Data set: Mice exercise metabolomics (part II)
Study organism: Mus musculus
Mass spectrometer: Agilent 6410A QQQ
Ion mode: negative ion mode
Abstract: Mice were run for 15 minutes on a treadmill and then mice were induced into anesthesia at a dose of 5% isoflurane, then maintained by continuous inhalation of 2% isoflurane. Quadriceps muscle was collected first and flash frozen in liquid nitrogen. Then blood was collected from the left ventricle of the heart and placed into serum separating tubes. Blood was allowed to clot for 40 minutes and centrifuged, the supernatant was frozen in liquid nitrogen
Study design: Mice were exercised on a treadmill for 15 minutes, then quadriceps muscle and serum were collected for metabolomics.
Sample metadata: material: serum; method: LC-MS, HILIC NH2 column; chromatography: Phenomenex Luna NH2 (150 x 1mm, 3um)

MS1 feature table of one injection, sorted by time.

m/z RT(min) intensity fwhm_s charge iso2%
255.829 26.11 9.8e2 14 - -
196.909 26.12 1.5e3 34 - -
194.912 26.12 1.0e3 7 - -
287.915 26.14 2.1e3 169 - -
534.812 26.14 1.2e3 25 - -
354.960 26.19 7.4e2 12 - -
334.151 26.19 7.3e2 14 - -
477.268 26.19 6.6e2 8 - -
259.926 26.21 2.2e3 56 - -
194.908 26.21 9.2e2 16 - -
313.912 26.22 1.7e3 60 - -
143.110 26.22 7.3e2 20 - -
276.935 26.24 1.3e3 11 - -
294.891 26.24 8.5e2 34 - -
115.082 26.26 8.0e2 15 - -
134.899 26.26 6.8e2 15 - -
332.920 26.27 1.8e3 49 - -
197.814 26.27 1.4e3 8 - -
439.880 26.27 1.2e3 31 - -
199.007 26.27 1.1e3 14 - -
325.022 26.27 9.4e2 31 - -
196.905 26.29 1.2e3 9 - -
398.866 26.29 9.5e2 16 - -
194.942 26.29 7.5e2 11 - -
517.857 26.29 6.6e2 20 - -
193.063 26.31 1.0e3 10 - -
199.810 26.31 8.7e2 16 - -
211.937 26.31 7.7e2 6 - -
456.839 26.31 7.1e2 19 - -
456.832 26.32 9.6e2 17 - -
191.022 26.32 8.6e2 8 - -
441.876 26.32 8.2e2 57 - -
59.016 26.32 6.8e2 16 - -
283.266 26.34 1.1e3 11 - -
257.825 26.34 1.0e3 8 - -
208.075 26.34 1.0e3 22 - -
199.002 26.34 9.9e2 19 - -
276.939 26.36 1.4e3 12 - -
255.828 26.36 1.1e3 18 - -
116.968 26.36 8.7e2 27 - -
156.951 26.37 1.3e3 55 - -
285.103 26.37 1.0e3 12 - -
198.958 26.37 1.0e3 23 - -
96.975 26.37 6.8e2 20 - -
209.941 26.41 1.8e3 10 - -
174.064 26.41 9.9e2 16 - -
171.143 26.41 8.0e2 61 - -
855.983 26.41 7.0e2 22 - -
274.884 26.42 1.2e3 11 - -
806.987 26.42 7.9e2 11 - -
255.240 26.44 2.2e3 12 1 -
249.041 26.44 1.7e3 41 - -
260.926 26.44 1.4e3 9 - -
143.114 26.44 9.3e2 12 - -
487.286 26.44 8.9e2 63 - -
212.939 26.44 7.2e2 9 - -
332.922 26.46 2.0e3 43 - -
160.848 26.46 1.1e3 10 - -
162.844 26.51 1.2e3 94 - -
395.877 26.51 8.7e2 15 - -
390.887 26.51 6.8e2 13 - -
199.807 26.52 1.1e3 13 - -
352.862 26.52 9.5e2 28 - -
475.846 26.52 8.5e2 36 - -
354.960 26.52 7.6e2 14 - -
253.022 26.52 6.6e2 31 - -
143.112 26.54 1.0e3 22 - -
212.933 26.54 7.2e2 25 - -
311.919 26.56 1.5e3 12 - -
272.888 26.57 1.5e3 16 - -
395.868 26.57 8.9e2 11 - -
439.876 26.57 7.8e2 15 - -
285.106 26.59 1.1e3 10 - -
230.920 26.59 9.6e2 54 - -
285.056 26.59 9.0e2 17 - -
162.843 26.61 1.3e3 15 - -
260.929 26.61 1.2e3 9 - -
398.865 26.61 8.4e2 21 - -
439.883 26.61 7.7e2 18 - -
209.938 26.62 2.0e3 12 - -
214.919 26.62 1.9e3 23 - -
440.878 26.64 1.7e3 19 - -
198.962 26.66 1.0e3 23 - -
518.856 26.66 7.0e2 23 - -
290.912 26.66 6.9e2 7 - -
276.935 26.67 1.7e3 23 - -
311.914 26.67 1.6e3 42 - -
199.809 26.67 1.1e3 25 - -
329.927 26.69 1.1e3 48 - -
285.108 26.69 1.1e3 7 - -
997.010 26.69 7.3e2 15 - -
370.877 26.69 6.6e2 7 - -
197.812 26.71 2.0e3 80 - -
249.042 26.71 1.7e3 13 - -
259.822 26.71 1.1e3 42 - -
193.059 26.71 1.1e3 10 - -
195.815 26.72 1.7e3 65 - -
160.847 26.72 1.5e3 33 - -
208.075 26.72 1.2e3 17 - -
174.063 26.72 1.1e3 23 - -
155.953 26.74 1.8e3 45 - -
156.951 26.74 1.3e3 41 - -
272.893 26.74 1.2e3 13 - -
380.909 26.74 1.0e3 23 - -
199.815 26.74 1.0e3 9 - -
505.281 26.74 1.0e3 41 - -
211.935 26.74 9.4e2 34 - -
209.076 26.74 7.1e2 17 - -
531.290 26.76 7.2e2 4 - -
186.981 26.77 1.1e3 37 - -
297.831 26.79 2.2e3 11 - -
219.853 26.79 1.7e3 28 - -
515.284 26.79 9.1e2 17 - -
297.828 26.81 2.0e3 35 - -
299.825 26.81 1.7e3 19 - -
221.849 26.81 1.2e3 33 - -
209.072 26.81 1.1e3 15 - -
470.262 26.81 8.6e2 21 - -
193.065 26.81 8.3e2 13 - -
461.280 26.82 1.3e3 13 - -
177.051 26.82 8.8e2 15 - -
173.084 26.82 6.7e2 48 - -
287.918 26.84 2.1e3 37 - -
195.819 26.84 1.8e3 19 - -
635.360 26.84 1.5e3 56 - -
157.131 26.84 1.5e3 12 - -
663.358 26.84 1.1e3 22 - -
416.275 26.84 7.6e2 17 - -
293.183 26.84 6.9e2 10 - -
255.827 26.86 2.2e3 37 - -
212.935 26.86 9.6e2 6 - -
435.289 26.86 7.3e2 10 - -
479.269 26.86 7.2e2 23 - -
310.906 26.87 2.2e3 63 - -
192.074 26.87 9.9e2 60 - -
517.274 26.87 9.4e2 15 1 98
344.984 26.87 8.2e2 9 - -
334.152 26.87 7.9e2 61 - -
491.272 26.87 7.7e2 19 - -
503.284 26.89 2.2e3 17 1 -
214.921 26.89 1.9e3 28 - -
501.274 26.89 1.5e3 22 - -
366.896 26.89 1.5e3 10 - -
134.901 26.89 1.2e3 4 - -
116.971 26.89 8.7e2 10 - -
365.896 26.89 7.0e2 16 - -
230.921 26.89 6.6e2 8 - -
261.063 26.91 1.7e3 36 - -
330.979 26.91 1.6e3 10 - -
280.990 26.91 1.4e3 17 - -
477.271 26.91 1.1e3 39 - -
394.979 26.91 1.1e3 9 - -
289.913 26.91 1.1e3 11 - -
529.295 26.91 8.2e2 57 - -
527.280 26.91 6.8e2 10 - -
474.270 26.91 6.7e2 8 - -
488.284 26.92 1.1e3 38 - -
313.911 26.92 9.2e2 8 - -
212.932 26.92 9.0e2 6 - -
459.310 26.92 8.6e2 34 - -
260.924 26.92 8.4e2 43 - -
637.354 26.92 7.2e2 30 - -
380.980 26.94 1.5e3 12 - -
461.275 26.94 1.4e3 7 - -
449.295 26.94 1.2e3 31 - -
515.289 26.94 1.1e3 23 - -
290.911 26.94 1.1e3 38 - -
581.371 26.94 8.9e2 48 - -
486.255 26.94 8.1e2 82 - -
545.293 26.94 8.0e2 8 - -
607.385 26.94 7.7e2 29 - -
503.278 26.96 2.0e3 48 1 -
199.176 26.96 1.6e3 16 - -
494.973 26.96 1.6e3 8 - -
423.279 26.96 8.2e2 21 - -
531.296 26.96 6.7e2 6 - -
489.285 26.97 2.0e3 51 - -
544.970 26.97 1.5e3 8 - -
430.977 26.97 1.4e3 8 - -
230.989 26.97 9.7e2 13 - -
651.355 26.97 7.0e2 28 - -
442.870 26.97 6.7e2 8 - -
333.806 26.97 6.6e2 9 - -
271.161 26.99 1.7e3 25 - -
281.250 26.99 1.6e3 10 - -
366.891 26.99 1.5e3 63 1 -
594.966 26.99 1.3e3 9 - -
661.376 26.99 1.1e3 37 1 -
268.906 26.99 1.0e3 14 - -
186.976 26.99 9.8e2 27 - -
213.191 26.99 7.1e2 4 - -
432.265 26.99 6.5e2 13 - -
470.260 27.01 1.2e3 25 - -
339.040 27.01 1.1e3 23 - -
290.916 27.01 1.0e3 12 - -
446.252 27.01 8.5e2 10 - -
293.898 27.01 7.6e2 15 - -
499.286 27.01 7.2e2 10 - -
440.880 27.01 7.0e2 12 - -
310.910 27.02 1.9e3 18 - -
